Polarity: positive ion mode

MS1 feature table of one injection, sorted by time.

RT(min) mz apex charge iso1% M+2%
14.43 313.893 1.2e1 - - -
14.43 532.434 7.1e0 - - -
14.44 284.897 2.3e1 - - -
14.44 606.525 1.5e1 - - -
14.44 478.401 1.3e1 - - -
14.44 138.977 1.3e1 - - -
14.45 688.606 1.0e1 - - -
14.45 483.419 8.1e0 - - -
14.46 143.961 6.2e1 - - -
14.46 536.484 1.5e1 - - -
14.46 101.015 1.0e1 - - -
14.46 715.122 8.1e0 - - -
14.46 273.157 8.1e0 - - -
14.46 549.462 7.1e0 - - -
14.47 639.099 1.6e1 - - -
14.47 270.088 1.3e1 - - -
14.48 141.982 5.3e1 - - -
14.49 100.017 2.2e1 - - -
14.49 564.484 1.6e1 - - -
14.49 367.169 2.0e1 - - -
14.49 630.552 1.0e1 - - -
14.49 290.594 6.5e0 - - -
14.49 103.963 6.1e0 - - -
14.50 453.763 9.1e0 - - -
14.50 293.877 9.1e0 - - -
14.50 102.129 9.0e0 - - -
14.50 138.971 8.3e0 - - -
14.51 284.904 2.7e1 - - -
14.51 241.873 1.7e1 - - -
14.51 286.902 1.1e1 - - -
14.51 530.426 8.1e0 - - -
14.52 101.075 2.3e1 - - -
14.52 492.416 2.0e1 - - -
14.52 117.962 1.4e1 - - -
14.52 518.428 1.3e1 - - -
14.52 506.424 9.1e0 - - -
14.53 620.569 2.1e1 - - -
14.53 496.443 1.1e1 - - -
14.53 609.572 9.4e0 - - -
14.53 114.015 9.1e0 - - -
14.54 256.902 1.2e1 - - -
14.54 125.973 1.1e1 - - -
14.54 167.986 6.5e0 - - -
14.54 182.961 3.8e1 - - -
14.54 604.538 1.8e1 - - -
14.54 454.390 1.1e1 - - -
14.54 483.234 1.0e1 - - -
14.54 521.441 7.1e0 - - -
14.55 223.983 2.5e1 - - -
14.55 590.518 1.9e1 - - -
14.55 291.878 1.0e1 - - -
14.55 575.501 8.1e0 - - -
14.55 588.510 8.1e0 - - -
14.56 137.966 8.1e0 - - -
14.57 149.021 6.1e0 - - -
14.58 311.247 4.6e1 - - -
14.58 520.449 1.5e1 - - -
14.58 650.593 1.0e1 - - -
14.58 101.969 9.1e0 - - -
14.59 115.969 2.7e1 - - -
14.59 580.548 2.6e1 - - -
14.60 466.233 4.4e1 - - -
14.60 608.578 1.8e1 - - -
14.60 286.896 1.4e1 - - -
14.60 524.475 1.2e1 - - -
14.60 270.578 9.1e0 - - -
14.60 506.217 2.7e1 - - -
14.60 606.548 1.2e1 - - -
14.60 686.607 9.1e0 - - -
14.61 548.475 1.5e1 - - -
14.61 457.268 1.1e1 - - -
14.61 443.297 8.1e0 - - -
14.61 450.376 8.0e0 - - -
14.62 143.958 5.7e1 - - -
14.62 562.479 1.7e1 - - -
14.62 521.445 1.3e1 - - -
14.62 436.336 9.1e0 - - -
14.63 243.877 6.0e1 - - -
14.63 608.557 1.9e1 - - -
14.63 592.525 1.9e1 - - -
14.63 110.022 1.6e1 - - -
14.63 167.991 1.2e1 - - -
14.63 535.463 1.1e1 - - -
14.63 595.545 1.0e1 - - -
14.63 656.568 7.1e0 - - -
14.64 639.102 1.6e1 - - -
14.64 527.196 1.1e1 - - -
14.64 644.569 9.1e0 - - -
14.65 592.542 2.1e1 - - -
14.65 582.562 1.4e1 - - -
14.65 580.530 2.0e1 - - -
14.65 562.495 1.8e1 - - -
14.65 620.561 1.7e1 - - -
14.65 588.488 1.2e1 - - -
14.66 536.474 1.7e1 - - -
14.66 602.520 1.3e1 - - -
14.67 639.082 1.8e1 - - -
14.67 551.501 1.2e1 - - -
14.68 636.573 1.8e1 - - -
14.68 526.491 1.5e1 - - -
14.69 506.448 2.3e1 - - -
14.70 568.542 1.7e1 - - -
14.70 608.573 1.6e1 - - -
14.70 630.545 1.6e1 - - -
14.70 158.961 1.4e1 - - -
14.70 433.202 1.1e1 - - -
14.71 245.875 2.7e1 - - -
14.71 496.451 2.2e1 - - -
14.71 142.990 2.1e1 - - -
14.71 101.969 9.1e0 - - -
14.71 293.864 9.1e0 - - -
14.71 539.496 8.1e0 - - -
14.71 703.629 7.1e0 - - -
14.71 665.619 6.1e0 - - -
14.72 610.587 1.9e1 - - -
14.72 685.090 1.3e1 - - -
14.72 607.119 9.2e0 - - -
14.72 102.134 7.0e0 - - -
14.73 448.217 4.4e1 - - -
14.73 286.885 1.4e1 - - -
14.73 551.485 1.2e1 - - -
14.73 483.438 1.0e1 - - -
14.74 606.551 2.8e1 - - -
14.74 648.598 1.4e1 - - -
14.74 817.435 1.1e1 - - -
14.75 243.874 6.1e1 - - -
14.75 256.908 1.6e1 - - -
14.75 533.451 1.0e1 - - -
14.75 649.578 8.1e0 - - -
14.76 482.432 2.2e1 - - -
14.76 524.484 1.8e1 - - -
14.76 549.469 1.8e1 - - -
14.76 619.541 1.2e1 - - -
14.76 550.498 2.1e1 - - -
14.76 630.555 1.9e1 - - -
14.76 100.958 9.1e0 - - -
14.77 186.977 4.0e1 - - -
14.77 115.966 2.9e1 - - -
14.77 566.524 2.3e1 - - -
14.77 271.083 2.2e1 - - -
14.77 413.246 1.2e1 - - -
14.78 538.485 2.8e1 - - -
14.78 494.440 2.5e1 - - -
14.79 506.442 2.9e1 - - -
14.79 616.525 1.4e1 - - -
14.79 581.523 9.1e0 - - -
14.80 554.513 2.7e1 - - -
14.80 608.564 2.3e1 - - -
14.80 522.464 2.0e1 - - -
14.80 574.488 1.8e1 - - -
14.80 567.527 1.8e1 - - -
14.80 492.413 1.5e1 - - -
14.80 273.155 1.2e1 - - -
14.81 223.980 2.5e1 - - -
14.81 590.529 2.4e1 - - -
14.81 482.447 2.1e1 - - -
14.81 110.021 1.9e1 - - -
14.81 504.421 1.1e1 - - -
14.81 688.639 1.0e1 - - -
14.81 873.363 9.6e0 - - -
14.81 516.430 9.1e0 - - -
14.82 580.534 2.3e1 - - -
14.82 506.209 2.0e1 - - -
14.82 646.595 1.8e1 - - -
14.82 526.499 1.6e1 - - -
14.82 551.495 1.1e1 - - -
14.82 691.375 1.0e1 - - -
14.82 284.898 2.9e1 - - -
14.82 522.457 2.6e1 - - -
14.82 604.533 2.6e1 - - -
14.82 512.477 2.3e1 - - -
14.82 622.584 2.1e1 - - -
14.82 454.410 1.0e1 - - -
14.83 270.083 2.8e1 - - -
14.83 578.522 2.6e1 - - -
14.83 596.563 2.4e1 - - -
14.83 662.598 1.9e1 - - -
14.83 586.493 1.3e1 - - -
14.84 496.453 2.2e1 - - -
14.84 146.978 1.5e1 - - -
14.84 271.087 1.1e1 - - -
14.84 702.635 1.0e1 - - -
14.84 101.965 8.1e0 - - -
14.85 644.547 1.6e1 - - -
14.86 576.500 2.8e1 - - -
14.86 158.961 1.6e1 - - -
14.86 478.415 1.4e1 - - -
14.86 570.457 9.1e0 - - -
14.87 678.646 9.1e0 - - -
14.87 528.525 6.1e0 - - -
14.87 552.508 3.0e1 - - -
14.87 536.477 2.6e1 1 55 -
14.87 532.444 2.5e1 - - -
14.87 256.908 2.1e1 - - -
14.87 572.476 2.1e1 - - -
14.87 574.475 2.0e1 - - -
14.87 244.884 1.7e1 - - -
14.87 103.966 7.1e0 - - -
14.88 115.968 3.7e1 - - -
14.88 182.959 3.5e1 - - -
14.88 562.495 3.1e1 - - -
14.88 548.482 3.1e1 - - -
14.88 520.449 2.7e1 - - -
14.88 674.598 1.5e1 - - -
14.88 687.070 1.0e1 - - -
14.89 588.502 2.3e1 - - -
14.89 586.482 1.5e1 - - -
14.89 601.501 1.2e1 - - -
14.89 100.962 1.1e1 - - -
14.89 589.483 1.1e1 - - -
14.89 186.146 6.1e0 - - -
14.90 145.955 4.7e1 - - -
14.90 186.974 4.7e1 - - -
14.90 542.164 1.1e1 - - -
14.90 282.899 8.1e0 - - -
14.91 628.529 1.5e1 - - -
14.91 647.368 1.3e1 - - -
14.91 817.442 1.2e1 - - -
14.92 609.560 1.4e1 - - -
14.92 539.516 1.1e1 - - -
14.93 284.897 3.6e1 - - -
14.93 648.587 2.2e1 - - -
14.93 508.237 1.8e1 - - -
14.93 561.467 1.6e1 - - -
14.93 549.480 1.6e1 - - -
14.93 558.464 1.6e1 - - -
14.93 470.447 1.3e1 - - -
14.93 927.169 1.1e1 - - -
14.93 178.988 8.1e0 - - -
14.93 111.923 8.1e0 - - -
14.93 142.991 3.1e1 - - -
14.93 620.554 2.4e1 - - -
14.93 464.382 1.3e1 - - -
14.93 514.491 8.1e0 - - -
14.94 245.874 4.3e1 - - -
14.94 302.968 2.5e1 - - -
14.94 610.576 2.4e1 - - -
14.94 555.529 1.0e1 - - -
14.94 183.958 1.0e1 - - -
14.94 541.512 9.1e0 - - -
14.94 677.617 8.1e0 - - -
14.95 465.229 3.0e1 - - -
14.95 338.328 1.5e1 - - -
14.95 100.959 1.5e1 - - -
14.95 579.537 1.4e1 - - -
14.95 573.454 1.2e1 - - -
14.96 576.512 3.5e1 - - -
14.96 666.618 1.8e1 - - -
14.96 453.761 1.7e1 - - -
14.97 590.517 3.6e1 - - -
14.97 506.435 2.9e1 - - -
14.97 101.511 2.5e1 - - -
14.97 492.418 2.2e1 - - -
14.97 286.889 2.2e1 - - -
14.98 541.165 4.6e1 1 43 -
14.98 580.537 3.2e1 - - -
14.98 560.473 2.8e1 - - -
14.98 146.982 1.4e1 - - -
14.98 732.639 6.4e0 - - -
14.98 623.568 1.5e1 - - -
14.99 284.900 4.3e1 - - -
14.99 114.018 2.7e1 - - -
14.99 623.586 1.5e1 - - -
15.00 145.958 4.4e1 - - -
15.00 520.452 3.1e1 - - -
15.00 534.451 2.8e1 - - -
15.00 241.877 2.2e1 - - -
15.00 314.262 2.1e1 - - -
15.00 480.418 2.1e1 - - -
15.00 466.396 1.5e1 - - -
15.00 589.527 1.3e1 - - -
15.01 186.981 6.2e1 - - -
15.01 508.450 4.7e1 - - -
15.01 618.545 3.3e1 - - -
15.01 636.584 3.2e1 - - -
15.01 638.598 1.8e1 - - -
15.01 100.963 1.7e1 - - -
15.01 125.975 1.2e1 - - -
15.02 142.993 3.9e1 - - -
15.02 604.533 2.9e1 - - -
15.02 535.459 2.2e1 - - -
15.02 149.025 1.4e1 - - -
15.02 663.599 9.8e0 - - -
15.03 622.575 3.1e1 - - -
15.03 505.212 2.8e1 - - -
15.03 485.254 2.0e1 - - -
15.03 539.166 1.8e1 - - -
15.03 258.900 1.5e1 - - -
15.04 165.991 4.4e1 - - -
15.04 646.582 2.8e1 - - -
15.04 113.966 2.1e1 - - -
15.04 612.585 1.1e1 - - -
15.04 659.590 1.1e1 - - -
15.04 215.879 1.1e1 - - -
15.04 354.903 8.1e0 - - -
15.04 564.506 3.8e1 - - -
15.04 532.433 2.8e1 - - -
15.04 156.992 2.4e1 - - -
15.04 661.590 2.0e1 - - -
15.04 577.505 1.8e1 - - -
15.05 541.168 5.1e1 - - -
15.05 552.505 3.9e1 - - -
15.05 101.016 3.8e1 - - -
15.05 598.415 3.6e1 - - -
15.05 138.982 2.4e1 - - -
15.05 644.574 2.3e1 - - -
15.05 609.558 2.2e1 - - -
15.05 679.629 1.3e1 - - -
15.05 513.472 9.1e0 - - -
15.05 131.536 7.1e0 - - -
15.06 634.578 3.4e1 - - -
15.06 660.595 2.2e1 - - -
15.06 631.555 1.9e1 - - -
15.06 167.990 1.5e1 - - -
15.06 657.571 1.2e1 - - -
15.06 570.439 1.2e1 - - -
15.06 302.872 1.1e1 - - -
15.06 709.067 9.1e0 - - -
15.06 282.270 8.1e0 - - -
15.07 603.361 2.9e1 - - -
15.07 672.579 1.7e1 - - -
15.07 185.984 1.5e1 - - -
15.07 338.326 1.4e1 - - -
15.07 111.915 1.2e1 - - -
15.08 590.527 3.0e1 - - -
15.08 492.409 1.6e1 - - -
15.08 103.961 1.1e1 - - -
15.09 608.551 4.2e1 - - -
15.09 524.475 3.6e1 - - -
15.09 223.982 3.6e1 - - -
15.09 115.967 5.2e1 - - -
15.09 674.598 2.8e1 - - -
15.09 673.588 1.6e1 - - -
15.10 622.563 3.9e1 - - -
15.10 494.431 2.9e1 - - -
15.10 624.599 2.9e1 - - -
15.10 302.963 2.4e1 - - -
15.10 484.443 2.1e1 - - -
15.10 447.223 1.0e1 - - -
15.10 102.511 9.1e0 - - -
15.11 110.022 2.4e1 - - -
15.11 656.564 2.2e1 - - -
15.11 704.656 1.4e1 - - -
15.11 732.660 1.2e1 - - -
15.11 706.682 1.1e1 - - -
15.12 578.513 4.2e1 - - -
15.12 576.505 4.2e1 - - -
15.12 566.518 3.8e1 - - -
15.12 650.591 3.0e1 1 43 -
15.12 449.237 2.2e1 - - -
15.12 543.152 2.1e1 - - -
15.12 313.890 1.9e1 - - -
15.12 544.438 1.6e1 - - -
15.12 486.453 1.4e1 - - -
15.12 767.387 1.3e1 - - -
15.13 115.968 5.8e1 - - -
15.13 578.527 4.4e1 - - -
15.13 496.448 3.7e1 - - -
15.13 663.597 1.8e1 - - -
15.13 101.970 1.5e1 - - -
15.13 504.410 1.5e1 - - -
15.13 542.219 8.4e0 - - -
15.13 185.108 6.1e0 - - -
15.14 508.246 4.2e1 - - -
15.14 413.248 2.4e1 - - -
15.14 684.580 1.6e1 - - -
15.14 110.978 1.0e1 - - -
15.14 144.984 4.9e1 - - -
15.14 534.462 3.9e1 - - -
15.14 510.458 3.8e1 - - -
15.14 540.502 3.5e1 - - -
15.14 630.553 2.6e1 - - -
15.14 494.764 1.8e1 - - -
15.14 490.414 1.1e1 - - -
15.15 245.876 3.7e1 - - -
15.15 604.534 3.5e1 - - -
15.15 648.589 3.0e1 - - -
15.15 602.516 2.9e1 - - -
15.15 498.467 2.0e1 - - -
15.15 645.555 1.2e1 - - -
15.15 485.462 9.1e0 - - -
15.15 102.132 8.1e0 - - -
15.16 536.476 5.1e1 - - -
15.16 145.954 4.9e1 - - -
15.16 114.020 2.9e1 - - -
15.16 494.440 2.9e1 - - -
15.16 658.566 2.5e1 - - -
15.16 692.652 2.2e1 - - -
15.16 927.156 1.5e1 - - -
15.16 113.519 1.5e1 - - -
15.17 314.258 2.7e1 - - -
15.17 100.964 2.7e1 - - -
15.17 561.471 1.5e1 - - -
15.18 101.511 4.1e1 - - -
15.18 506.434 3.2e1 - - -
15.18 628.538 2.2e1 1 56 -
15.18 577.511 2.0e1 - - -
15.19 223.983 4.9e1 - - -
15.19 606.546 4.7e1 - - -
15.19 596.555 3.1e1 - - -
